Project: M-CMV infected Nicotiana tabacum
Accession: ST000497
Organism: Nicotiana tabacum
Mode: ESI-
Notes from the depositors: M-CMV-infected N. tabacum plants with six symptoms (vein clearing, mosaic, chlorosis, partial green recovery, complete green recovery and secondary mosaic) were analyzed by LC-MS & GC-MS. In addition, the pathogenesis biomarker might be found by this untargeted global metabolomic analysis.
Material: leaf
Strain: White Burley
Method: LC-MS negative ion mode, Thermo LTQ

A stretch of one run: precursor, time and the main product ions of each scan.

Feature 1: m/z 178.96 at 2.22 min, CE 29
++++ [above 50% of base peak]:
134.73 / 160.96
+++ [20-50%]:
88.69 / 118.90 / 142.89
++ [5-20%]:
86.78 / 106.49 / 130.78 / 132.97 / 133.86 / 148.84 / 149.97 / 158.91
+ [below 5%]:
70.70 / 96.71 / 100.80 / 105.18 / 112.87 / 116.81 / 125.03 / 127.77 / 135.93 / 140.89 / 145.87 / 148.22 / 159.95 / 162.07 / 164.04 / 179.09

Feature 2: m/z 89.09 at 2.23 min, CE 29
++++ [above 50% of base peak]:
88.82
++ [5-20%]:
87.87

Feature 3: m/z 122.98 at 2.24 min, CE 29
++++ [above 50% of base peak]:
122.90
+ [below 5%]:
59.76 / 61.69 / 77.81 / 79.07 / 79.89 / 93.68 / 94.77 / 103.99 / 104.90

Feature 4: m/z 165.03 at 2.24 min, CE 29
++++ [above 50% of base peak]:
146.93
+++ [20-50%]:
101.88 / 136.90 / 148.94 / 164.86
++ [5-20%]:
59.82 / 73.70 / 74.76 / 75.85 / 92.83 / 100.82 / 102.90 / 105.62 / 117.80 / 120.86 / 121.93 / 131.95 / 132.97 / 136.03 / 147.90 / 149.84
+ [below 5%]:
58.87 / 60.82 / 72.72 / 83.82 / 84.96 / 86.93 / 88.67 / 90.90 / 91.76 / 99.79 / 114.61 / 118.88 / 133.82 / 134.99 / 137.84

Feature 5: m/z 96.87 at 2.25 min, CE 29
++++ [above 50% of base peak]:
96.75
+ [below 5%]:
52.78

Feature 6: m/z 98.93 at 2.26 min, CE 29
++++ [above 50% of base peak]:
98.71
+ [below 5%]:
54.73 / 79.89

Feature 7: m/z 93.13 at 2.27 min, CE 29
++++ [above 50% of base peak]:
92.78
+ [below 5%]:
60.89 / 73.97

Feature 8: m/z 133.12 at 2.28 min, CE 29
++++ [above 50% of base peak]:
132.95
+ [below 5%]:
114.86

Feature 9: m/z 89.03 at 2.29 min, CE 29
++++ [above 50% of base peak]:
88.71
+ [below 5%]:
74.90

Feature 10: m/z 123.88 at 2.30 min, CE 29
++++ [above 50% of base peak]:
61.70 / 79.67
++ [5-20%]:
79.05 / 104.85 / 123.91
+ [below 5%]:
59.82 / 91.79 / 103.92

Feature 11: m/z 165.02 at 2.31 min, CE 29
++++ [above 50% of base peak]:
137.00 / 146.84
+++ [20-50%]:
101.73 / 120.83 / 135.91 / 148.88 / 164.84
++ [5-20%]:
73.84 / 74.90 / 75.87 / 92.90 / 100.86 / 102.84 / 118.79 / 119.95 / 132.90 / 147.93 / 149.85
+ [below 5%]:
60.76 / 61.77 / 71.87 / 83.82 / 84.72 / 86.83 / 88.81 / 90.90 / 91.91 / 99.74 / 103.75 / 105.86 / 115.05 / 117.99 / 132.11 / 133.87 / 137.95 / 150.99

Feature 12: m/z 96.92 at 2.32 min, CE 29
++++ [above 50% of base peak]:
96.68
+ [below 5%]:
52.64
